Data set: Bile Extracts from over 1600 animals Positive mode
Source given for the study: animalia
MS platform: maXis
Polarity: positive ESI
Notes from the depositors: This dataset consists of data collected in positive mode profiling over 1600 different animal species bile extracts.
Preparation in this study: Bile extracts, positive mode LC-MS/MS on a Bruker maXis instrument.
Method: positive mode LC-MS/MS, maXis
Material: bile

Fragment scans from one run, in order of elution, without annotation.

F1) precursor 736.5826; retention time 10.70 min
<peaks>
668.594 (999)
669.598 (514)
670.604 (147)
226.953 (71)
670.560 (62)
669.483 (53)
671.614 (35)
270.979 (32)
</peaks>

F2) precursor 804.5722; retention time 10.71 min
<peaks>
668.594 (999)
669.598 (383)
625.506 (323)
146.981 (279)
749.505 (188)
603.537 (138)
184.072 (118)
670.606 (112)
226.952 (85)
465.240 (57)
668.431 (55)
413.262 (52)
669.486 (48)
270.980 (44)
625.406 (35)
</peaks>

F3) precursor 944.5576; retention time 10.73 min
<peaks>
226.953 (999)
808.585 (648)
809.591 (343)
158.963 (318)
749.513 (234)
146.982 (225)
625.519 (189)
668.593 (181)
810.589 (123)
626.506 (113)
270.987 (112)
809.520 (99)
749.444 (84)
750.531 (79)
808.461 (71)
669.552 (70)
669.614 (66)
750.481 (66)
603.552 (56)
216.923 (54)
227.951 (46)
466.238 (46)
</peaks>

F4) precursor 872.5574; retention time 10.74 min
<peaks>
226.952 (999)
158.965 (604)
808.580 (490)
146.983 (359)
668.606 (195)
749.500 (154)
809.603 (114)
625.513 (95)
227.960 (95)
808.503 (83)
603.534 (76)
625.467 (72)
809.547 (71)
362.918 (69)
669.587 (68)
626.511 (62)
270.965 (61)
430.927 (57)
200.958 (52)
164.993 (51)
226.896 (50)
750.522 (46)
</peaks>

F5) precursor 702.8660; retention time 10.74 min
<peaks>
184.072 (999)
226.951 (896)
158.963 (332)
362.928 (96)
185.073 (57)
227.953 (45)
160.029 (39)
107.967 (35)
294.906 (35)
295.945 (33)
413.268 (33)
642.577 (33)
430.901 (32)
616.574 (31)
</peaks>

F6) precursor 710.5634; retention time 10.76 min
<peaks>
642.569 (999)
643.583 (564)
135.005 (132)
226.939 (106)
644.587 (103)
200.950 (74)
270.978 (68)
218.915 (67)
643.482 (67)
439.134 (58)
424.272 (52)
504.062 (52)
443.985 (50)
</peaks>

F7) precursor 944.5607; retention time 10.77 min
<peaks>
808.580 (999)
226.949 (913)
146.982 (491)
809.578 (379)
749.505 (336)
625.505 (314)
158.963 (237)
669.605 (226)
336.923 (179)
668.596 (169)
750.498 (168)
216.922 (136)
810.550 (125)
627.512 (124)
603.548 (122)
626.509 (120)
270.966 (113)
809.490 (113)
430.910 (108)
200.946 (96)
146.952 (96)
749.435 (95)
</peaks>

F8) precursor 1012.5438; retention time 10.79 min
<peaks>
226.949 (999)
808.569 (605)
809.571 (339)
158.966 (158)
146.984 (148)
749.496 (141)
810.588 (115)
750.512 (99)
603.519 (98)
625.512 (87)
216.920 (79)
270.972 (71)
352.866 (68)
751.505 (64)
668.570 (59)
808.468 (58)
809.490 (57)
200.952 (52)
616.571 (49)
294.929 (46)
559.913 (46)
369.150 (45)
</peaks>

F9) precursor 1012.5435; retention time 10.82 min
<peaks>
226.950 (999)
808.581 (981)
809.587 (569)
749.529 (296)
216.922 (290)
749.499 (243)
158.964 (238)
146.977 (230)
625.508 (206)
810.595 (193)
626.504 (158)
808.431 (149)
270.977 (117)
810.552 (112)
876.544 (101)
352.899 (97)
750.452 (96)
200.951 (92)
809.461 (92)
227.958 (87)
362.922 (82)
751.512 (82)
</peaks>

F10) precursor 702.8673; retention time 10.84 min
<peaks>
226.950 (999)
184.074 (846)
158.963 (309)
362.924 (88)
294.936 (65)
227.947 (44)
135.004 (35)
</peaks>

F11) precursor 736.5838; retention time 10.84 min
<peaks>
668.596 (999)
226.953 (455)
669.599 (411)
668.509 (258)
158.965 (182)
270.984 (151)
670.605 (143)
134.998 (80)
668.410 (72)
227.955 (51)
176.949 (49)
200.953 (48)
134.015 (48)
362.932 (46)
411.908 (42)
437.193 (40)
</peaks>

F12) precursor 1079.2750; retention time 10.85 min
<peaks>
226.953 (999)
808.593 (832)
1079.262 (420)
1077.266 (416)
809.592 (326)
749.503 (182)
270.976 (163)
158.962 (138)
294.941 (132)
810.552 (118)
750.518 (115)
625.525 (114)
430.913 (111)
146.981 (109)
474.934 (103)
362.938 (101)
809.489 (87)
362.886 (85)
810.612 (83)
216.920 (69)
686.623 (68)
809.366 (66)
</peaks>

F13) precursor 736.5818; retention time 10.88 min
<peaks>
668.592 (999)
226.950 (565)
270.979 (264)
669.597 (259)
668.500 (128)
670.596 (122)
226.902 (102)
135.000 (97)
326.895 (78)
158.960 (66)
325.214 (65)
674.525 (55)
184.974 (54)
327.221 (54)
137.000 (53)
294.923 (53)
334.129 (53)
675.477 (53)
413.252 (52)
</peaks>

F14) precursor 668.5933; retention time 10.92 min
<peaks>
668.589 (999)
226.949 (293)
282.278 (226)
300.292 (192)
264.265 (122)
648.629 (111)
158.961 (95)
135.006 (84)
318.296 (84)
200.951 (78)
311.275 (74)
227.953 (67)
270.961 (60)
666.614 (57)
252.274 (55)
95.080 (54)
666.652 (53)
300.258 (49)
301.280 (44)
123.111 (42)
329.235 (40)
650.627 (39)
</peaks>

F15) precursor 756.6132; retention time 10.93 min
<peaks>
688.620 (999)
689.631 (467)
226.951 (257)
184.073 (249)
619.527 (167)
690.626 (156)
688.494 (120)
686.601 (109)
687.600 (73)
617.580 (69)
620.535 (55)
712.387 (45)
618.563 (43)
687.556 (40)
688.296 (40)
354.241 (39)
690.560 (36)
689.469 (34)
619.469 (31)
624.336 (30)
</peaks>

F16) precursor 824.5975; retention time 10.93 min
<peaks>
688.617 (999)
689.630 (340)
226.950 (304)
686.608 (219)
158.963 (215)
135.005 (131)
690.632 (127)
216.921 (123)
688.517 (107)
687.569 (88)
264.265 (82)
619.537 (78)
184.072 (75)
690.593 (70)
416.907 (67)
704.605 (67)
687.628 (65)
617.562 (62)
822.564 (62)
104.106 (61)
438.200 (58)
639.493 (58)
</peaks>

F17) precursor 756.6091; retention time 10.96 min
<peaks>
688.623 (999)
184.071 (613)
689.609 (395)
226.949 (257)
618.577 (178)
686.607 (168)
690.639 (160)
688.523 (152)
617.582 (110)
620.545 (93)
620.503 (90)
689.525 (85)
616.573 (79)
619.539 (69)
134.996 (67)
687.604 (64)
621.526 (59)
586.824 (58)
158.954 (57)
617.458 (57)
619.587 (57)
107.966 (56)
</peaks>

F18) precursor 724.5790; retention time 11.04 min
<peaks>
656.587 (999)
657.598 (280)
685.428 (279)
542.478 (238)
226.950 (229)
666.487 (155)
657.532 (130)
146.984 (122)
667.482 (119)
658.619 (103)
666.390 (100)
543.491 (96)
721.551 (70)
660.582 (65)
353.211 (61)
158.969 (60)
315.002 (60)
686.429 (60)
542.396 (55)
216.927 (55)
270.984 (50)
372.009 (41)
</peaks>

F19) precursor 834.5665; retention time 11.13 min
<peaks>
226.951 (999)
158.964 (393)
146.981 (317)
362.923 (238)
651.544 (170)
775.521 (144)
184.075 (140)
430.877 (126)
134.998 (107)
270.981 (84)
651.474 (84)
649.503 (79)
775.490 (76)
630.553 (68)
776.530 (67)
358.953 (65)
226.899 (64)
294.918 (63)
271.992 (59)
630.596 (59)
430.833 (57)
550.386 (57)
</peaks>

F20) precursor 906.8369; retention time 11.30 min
<peaks>
226.951 (999)
362.922 (250)
430.904 (223)
294.940 (198)
158.961 (158)
362.879 (100)
498.888 (71)
634.854 (63)
363.926 (53)
651.528 (53)
227.955 (51)
566.896 (48)
135.005 (46)
158.921 (45)
540.891 (44)
270.973 (41)
355.232 (41)
146.988 (37)
228.962 (37)
779.897 (34)
525.886 (34)
319.091 (33)
</peaks>

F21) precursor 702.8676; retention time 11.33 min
<peaks>
226.950 (999)
184.073 (310)
158.964 (198)
362.924 (63)
227.952 (42)
294.935 (35)
</peaks>

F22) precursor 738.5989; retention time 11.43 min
<peaks>
670.612 (999)
671.614 (510)
672.615 (127)
226.951 (41)
671.477 (33)
670.451 (31)
</peaks>

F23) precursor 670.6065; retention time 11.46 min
<peaks>
670.607 (999)
</peaks>

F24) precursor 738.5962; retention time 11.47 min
<peaks>
670.606 (999)
671.609 (487)
672.614 (126)
</peaks>

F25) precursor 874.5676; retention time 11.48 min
<peaks>
226.949 (999)
158.964 (995)
670.607 (246)
146.981 (185)
808.565 (141)
671.608 (136)
749.506 (103)
625.513 (97)
809.568 (53)
227.956 (47)
626.518 (42)
750.510 (42)
672.611 (32)
</peaks>

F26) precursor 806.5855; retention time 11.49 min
<peaks>
670.608 (999)
671.612 (407)
146.981 (151)
749.512 (78)
672.612 (78)
625.518 (75)
603.533 (50)
626.516 (33)
749.457 (31)
</peaks>

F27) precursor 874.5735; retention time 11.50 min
<peaks>
158.964 (999)
226.950 (892)
670.603 (322)
146.981 (129)
808.584 (116)
749.512 (99)
625.521 (96)
671.614 (94)
808.519 (66)
809.604 (53)
227.960 (46)
750.496 (39)
626.528 (31)
</peaks>

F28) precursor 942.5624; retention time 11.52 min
<peaks>
226.952 (999)
158.965 (335)
670.604 (133)
671.616 (93)
294.944 (92)
808.565 (65)
146.982 (46)
625.510 (33)
</peaks>

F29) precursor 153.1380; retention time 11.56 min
<peaks>
153.140 (999)
125.105 (145)
111.095 (49)
96.057 (35)
</peaks>

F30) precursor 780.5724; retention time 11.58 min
<peaks>
644.596 (999)
645.598 (390)
646.596 (111)
146.979 (69)
</peaks>

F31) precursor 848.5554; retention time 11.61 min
<peaks>
158.963 (999)
226.952 (822)
644.592 (309)
645.594 (145)
782.563 (85)
270.986 (43)
723.486 (43)
599.505 (37)
783.451 (32)
</peaks>

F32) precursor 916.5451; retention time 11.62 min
<peaks>
226.950 (999)
158.965 (365)
644.590 (126)
294.937 (115)
645.595 (55)
134.998 (44)
227.957 (41)
645.565 (32)
</peaks>

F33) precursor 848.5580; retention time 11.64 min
<peaks>
158.964 (999)
226.951 (789)
644.584 (228)
645.592 (89)
664.539 (55)
227.956 (45)
146.983 (40)
159.969 (38)
723.521 (37)
663.524 (34)
626.534 (33)
783.599 (33)
</peaks>

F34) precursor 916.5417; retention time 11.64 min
<peaks>
226.952 (999)
158.962 (229)
644.587 (131)
294.941 (71)
645.588 (64)
227.948 (36)
294.903 (30)
</peaks>

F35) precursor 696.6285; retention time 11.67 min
<peaks>
696.623 (999)
226.952 (161)
270.974 (90)
414.279 (62)
135.009 (56)
264.264 (55)
287.975 (51)
</peaks>

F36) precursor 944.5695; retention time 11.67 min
<peaks>
226.952 (999)
158.965 (332)
808.581 (190)
146.981 (179)
670.611 (140)
809.581 (134)
625.501 (101)
625.530 (98)
749.503 (83)
750.520 (79)
294.940 (75)
671.616 (74)
227.953 (68)
626.526 (48)
158.944 (44)
671.563 (40)
810.593 (38)
603.540 (31)
</peaks>

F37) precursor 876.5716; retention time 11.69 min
<peaks>
226.950 (999)
808.583 (971)
158.965 (928)
749.512 (540)
146.982 (515)
625.513 (427)
670.610 (346)
809.568 (320)
750.508 (179)
810.610 (158)
808.483 (157)
626.510 (153)
749.450 (152)
671.615 (150)
603.543 (128)
625.444 (114)
670.564 (114)
627.522 (109)
751.518 (108)
159.972 (104)
672.630 (89)
604.542 (76)
</peaks>

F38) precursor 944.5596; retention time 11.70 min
<peaks>
226.950 (999)
808.577 (282)
158.962 (234)
670.608 (149)
749.497 (138)
146.981 (124)
625.527 (111)
671.612 (80)
809.590 (75)
294.939 (67)
626.524 (65)
750.531 (56)
227.959 (52)
625.472 (51)
810.597 (47)
808.490 (45)
604.539 (43)
672.615 (38)
603.536 (34)
465.239 (33)
809.369 (32)
404.919 (31)
</peaks>

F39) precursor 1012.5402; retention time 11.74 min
<peaks>
226.951 (999)
158.963 (246)
808.584 (245)
809.578 (136)
749.514 (72)
750.511 (66)
670.604 (65)
294.936 (61)
808.495 (55)
625.504 (45)
362.911 (39)
146.979 (39)
671.622 (38)
227.949 (33)
810.590 (30)
</peaks>

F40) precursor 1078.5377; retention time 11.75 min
<peaks>
226.950 (999)
808.576 (278)
158.965 (179)
362.929 (170)
430.915 (149)
294.940 (147)
809.591 (145)
809.544 (100)
749.508 (64)
1012.738 (60)
294.904 (52)
200.950 (48)
146.986 (44)
227.954 (43)
625.511 (41)
750.464 (36)
603.481 (33)
295.946 (33)
670.598 (31)
750.538 (31)
</peaks>

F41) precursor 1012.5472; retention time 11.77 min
<peaks>
226.952 (999)
808.578 (368)
158.965 (230)
809.586 (137)
749.505 (78)
226.900 (75)
670.614 (75)
625.521 (69)
146.982 (69)
294.943 (65)
270.971 (59)
603.554 (53)
625.498 (52)
362.889 (41)
430.932 (39)
750.517 (37)
809.496 (36)
362.931 (36)
626.525 (35)
498.892 (34)
810.626 (33)
</peaks>

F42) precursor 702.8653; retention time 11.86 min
<peaks>
226.952 (999)
184.071 (367)
158.964 (224)
362.917 (74)
294.931 (69)
337.195 (50)
227.957 (42)
</peaks>

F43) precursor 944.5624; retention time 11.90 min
<peaks>
226.951 (999)
146.981 (684)
808.572 (607)
809.589 (538)
158.963 (299)
625.505 (237)
749.512 (230)
750.498 (229)
670.615 (122)
810.615 (111)
626.510 (100)
164.990 (99)
603.534 (93)
810.574 (89)
200.949 (83)
671.602 (78)
188.011 (71)
362.909 (70)
603.495 (69)
941.768 (69)
808.370 (68)
626.545 (65)
</peaks>

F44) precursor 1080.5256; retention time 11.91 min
<peaks>
226.950 (999)
808.582 (607)
809.594 (331)
810.574 (195)
362.932 (192)
430.910 (125)
749.530 (112)
294.922 (94)
626.510 (86)
749.456 (83)
135.004 (81)
566.873 (78)
625.508 (75)
270.962 (67)
876.562 (62)
146.956 (58)
603.545 (51)
535.946 (49)
608.851 (49)
336.904 (48)
437.204 (48)
367.146 (47)
</peaks>

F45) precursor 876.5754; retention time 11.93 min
<peaks>
808.576 (999)
146.983 (716)
749.504 (658)
226.953 (617)
625.494 (602)
625.516 (596)
809.602 (438)
158.965 (380)
626.517 (331)
603.534 (325)
809.557 (321)
750.536 (283)
270.978 (197)
751.521 (160)
810.606 (151)
808.471 (119)
671.624 (112)
336.927 (106)
200.954 (103)
809.489 (100)
158.935 (95)
164.987 (88)
</peaks>

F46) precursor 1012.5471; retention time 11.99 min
<peaks>
226.950 (999)
808.584 (734)
809.590 (427)
749.511 (256)
158.964 (138)
625.514 (137)
810.573 (126)
146.983 (113)
750.516 (109)
270.967 (105)
626.521 (101)
749.453 (97)
227.957 (94)
294.943 (94)
135.000 (89)
226.909 (86)
268.956 (59)
625.429 (59)
352.888 (57)
474.921 (57)
200.944 (54)
603.479 (52)
</peaks>

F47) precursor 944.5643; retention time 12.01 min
<peaks>
808.580 (999)
226.950 (681)
146.978 (547)
749.517 (429)
625.519 (396)
809.594 (297)
158.964 (205)
809.541 (179)
810.590 (176)
336.921 (173)
603.540 (170)
750.523 (163)
626.483 (144)
200.955 (133)
750.471 (129)
749.445 (114)
404.907 (109)
751.494 (103)
808.470 (99)
604.541 (97)
226.909 (96)
474.897 (95)
</peaks>

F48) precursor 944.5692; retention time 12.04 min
<peaks>
808.591 (999)
226.952 (804)
146.981 (691)
625.519 (594)
749.516 (572)
158.965 (507)
809.599 (346)
750.507 (286)
809.539 (227)
200.953 (211)
626.554 (172)
135.005 (168)
626.510 (168)
270.972 (159)
603.513 (154)
810.567 (128)
362.929 (126)
227.958 (116)
404.914 (100)
627.549 (99)
336.937 (96)
158.943 (89)
</peaks>

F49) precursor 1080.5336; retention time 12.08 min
<peaks>
808.586 (999)
226.951 (556)
809.588 (317)
749.510 (188)
750.520 (162)
808.444 (161)
625.510 (160)
146.982 (159)
626.515 (143)
158.963 (133)
336.920 (113)
362.931 (99)
243.940 (91)
216.928 (89)
749.457 (83)
472.885 (80)
270.960 (80)
534.913 (75)
422.717 (74)
751.497 (72)
566.894 (71)
430.918 (69)
</peaks>

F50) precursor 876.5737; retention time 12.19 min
<peaks>
808.580 (999)
146.981 (654)
625.513 (539)
749.510 (476)
809.587 (442)
626.518 (245)
750.510 (227)
810.592 (146)
226.949 (128)
603.542 (123)
604.545 (85)
751.523 (75)
808.429 (74)
164.994 (69)
465.232 (63)
200.953 (61)
404.915 (54)
626.442 (54)
627.530 (51)
336.915 (45)
666.479 (44)
283.016 (42)
</peaks>

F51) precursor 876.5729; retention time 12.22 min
<peaks>
808.583 (999)
146.982 (646)
809.587 (580)
749.510 (558)
625.515 (454)
226.949 (375)
750.510 (286)
626.515 (215)
603.527 (165)
336.921 (157)
810.596 (155)
200.954 (149)
158.964 (105)
472.899 (86)
430.909 (68)
751.503 (63)
604.527 (60)
404.906 (54)
809.452 (47)
216.925 (46)
362.928 (45)
808.388 (41)
</peaks>

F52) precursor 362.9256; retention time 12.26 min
<peaks>
158.964 (999)
226.954 (424)
226.930 (143)
159.011 (61)
318.141 (50)
361.091 (46)
</peaks>

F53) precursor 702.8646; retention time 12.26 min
<peaks>
184.073 (999)
226.951 (922)
158.964 (194)
362.924 (95)
430.913 (48)
185.075 (46)
294.939 (45)
227.954 (33)
</peaks>

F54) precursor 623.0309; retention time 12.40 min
<peaks>
540.006 (999)
623.032 (832)
477.991 (362)
558.018 (354)
475.994 (268)
393.969 (251)
415.975 (202)
413.978 (159)
455.988 (141)
541.019 (89)
331.954 (78)
287.948 (73)
351.953 (66)
184.076 (66)
478.974 (64)
395.963 (64)
559.021 (60)
247.932 (58)
311.949 (58)
329.953 (56)
353.950 (46)
373.955 (45)
</peaks>

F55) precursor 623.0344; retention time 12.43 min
<peaks>
540.007 (999)
623.033 (835)
477.990 (328)
558.019 (278)
475.984 (230)
393.970 (204)
455.987 (154)
331.953 (138)
415.970 (109)
413.979 (103)
289.944 (101)
457.984 (97)
541.008 (85)
351.961 (79)
274.936 (53)
311.943 (47)
287.938 (46)
494.010 (43)
395.944 (42)
559.016 (42)
269.940 (41)
291.936 (40)
</peaks>

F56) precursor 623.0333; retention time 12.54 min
<peaks>
540.006 (999)
623.030 (906)
477.988 (422)
558.015 (318)
475.996 (218)
455.989 (215)
393.969 (210)
415.965 (169)
413.976 (155)
331.952 (126)
541.006 (118)
289.944 (86)
291.939 (81)
351.956 (81)
353.954 (75)
457.983 (73)
309.949 (69)
478.959 (69)
478.989 (64)
395.968 (58)
269.935 (52)
287.950 (49)
</peaks>

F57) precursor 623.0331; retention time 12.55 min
<peaks>
540.007 (999)
623.032 (803)
477.989 (369)
558.016 (316)
475.994 (274)
393.969 (234)
455.988 (160)
415.971 (146)
413.979 (141)
331.949 (108)
541.003 (92)
351.959 (90)
457.984 (66)
125.990 (65)
289.945 (64)
287.944 (64)
352.945 (53)
559.019 (50)
329.959 (48)
391.975 (47)
373.959 (46)
311.939 (43)
</peaks>

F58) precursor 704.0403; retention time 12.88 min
<peaks>
644.010 (999)
184.075 (145)
645.009 (107)
622.021 (85)
643.755 (62)
602.033 (56)
365.179 (53)
646.026 (52)
280.930 (49)
301.145 (43)
361.930 (42)
225.031 (40)
465.870 (40)
</peaks>

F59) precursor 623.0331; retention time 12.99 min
<peaks>
540.006 (999)
623.030 (969)
477.989 (403)
558.018 (308)
393.968 (212)
475.992 (198)
455.985 (182)
413.975 (177)
415.972 (125)
541.010 (119)
331.956 (104)
351.959 (84)
289.945 (74)
287.948 (55)
457.981 (54)
353.954 (50)
247.935 (44)
478.988 (43)
291.938 (41)
395.960 (41)
329.960 (38)
269.938 (38)
</peaks>

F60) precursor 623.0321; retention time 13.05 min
<peaks>
623.032 (999)
540.007 (990)
477.989 (386)
558.019 (371)
475.992 (269)
393.970 (228)
455.988 (214)
331.954 (149)
415.974 (134)
413.979 (132)
541.010 (126)
351.960 (97)
289.944 (82)
457.981 (82)
353.954 (62)
287.947 (53)
395.968 (51)
269.941 (49)
478.989 (48)
329.958 (48)
291.941 (45)
125.993 (44)
</peaks>

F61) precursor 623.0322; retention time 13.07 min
<peaks>
540.006 (999)
623.030 (999)
477.990 (432)
558.016 (368)
475.991 (277)
393.968 (251)
455.989 (227)
415.973 (176)
413.975 (154)
541.010 (128)
331.953 (119)
351.958 (95)
457.979 (83)
289.943 (83)
287.945 (55)
559.022 (52)
353.960 (49)
291.940 (48)
478.990 (48)
395.968 (47)
125.990 (47)
391.978 (46)
</peaks>

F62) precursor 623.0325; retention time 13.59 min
<peaks>
540.006 (999)
623.032 (984)
477.988 (425)
558.021 (362)
455.988 (259)
393.970 (234)
475.993 (231)
415.971 (158)
413.977 (149)
541.011 (147)
331.955 (131)
351.960 (123)
289.944 (62)
457.984 (59)
269.937 (56)
333.949 (55)
478.989 (49)
353.958 (46)
290.922 (45)
125.991 (43)
559.019 (42)
329.956 (42)
</peaks>

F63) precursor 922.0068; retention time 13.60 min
<peaks>
922.012 (999)
678.976 (34)
578.798 (28)
789.973 (26)
814.126 (26)
793.613 (26)
660.132 (26)
</peaks>

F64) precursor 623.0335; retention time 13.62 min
<peaks>
540.006 (999)
623.031 (914)
477.988 (445)
558.017 (361)
475.993 (272)
393.971 (240)
455.986 (237)
415.972 (166)
413.977 (164)
541.008 (138)
331.955 (125)
457.986 (77)
289.942 (75)
351.956 (71)
333.949 (61)
478.982 (55)
287.946 (52)
391.974 (49)
353.950 (48)
269.937 (48)
204.973 (47)
125.990 (45)
</peaks>

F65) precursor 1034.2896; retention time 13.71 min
<peaks>
413.264 (999)
414.270 (274)
301.139 (107)
413.175 (55)
414.199 (50)
415.280 (37)
415.249 (34)
644.003 (34)
825.677 (31)
</peaks>
